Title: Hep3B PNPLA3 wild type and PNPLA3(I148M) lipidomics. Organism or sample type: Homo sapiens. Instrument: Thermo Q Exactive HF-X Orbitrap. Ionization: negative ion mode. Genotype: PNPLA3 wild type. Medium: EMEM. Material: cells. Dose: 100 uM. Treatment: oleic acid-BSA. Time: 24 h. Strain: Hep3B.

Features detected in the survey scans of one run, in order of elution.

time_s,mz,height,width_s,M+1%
694,1585.0697,1.1e5,4,-
694,715.6115,1.0e5,18,-
694,202.6327,9.5e4,8,-
694,219.8784,8.8e4,8,-
694,297.1621,7.8e4,16,-
695,747.6161,2.8e5,19,-
695,299.9190,2.5e5,9,-
695,746.4308,1.8e5,7,-
695,842.5250,1.6e5,10,-
695,854.5127,1.6e5,8,-
695,742.6318,1.1e5,17,-
695,1502.0394,1.1e5,10,88
695,723.4956,1.0e5,9,-
695,803.8444,9.2e4,11,-
695,702.5888,8.0e4,6,-
696,1552.0587,3.9e5,7,104
696,1482.0525,3.6e5,7,93
696,870.4820,3.0e5,9,53
696,1574.0367,1.2e5,8,-
697,876.4988,1.6e5,12,-
697,1578.0660,1.2e5,10,76
697,1530.0699,6.5e4,7,-
697,819.5524,6.5e4,5,-
698,859.5308,1.1e5,5,-
698,294.1796,8.9e4,12,-
699,302.8280,8.6e4,21,-
699,814.5013,7.1e4,5,-
699,726.5084,4.3e5,8,47
699,932.5180,7.4e4,6,-
700,864.5759,2.7e5,16,-
700,841.5793,2.2e5,17,-
700,736.5838,1.1e5,51,-
700,1586.1309,9.5e4,12,-
700,495.4782,7.1e4,14,-
700,784.5062,6.2e4,12,-
700,904.5349,6.0e4,11,-
701,1493.1286,1.1e5,16,91
701,203.0596,6.7e4,10,-
701,681.6165,5.7e4,8,-
702,767.5534,1.4e5,7,-
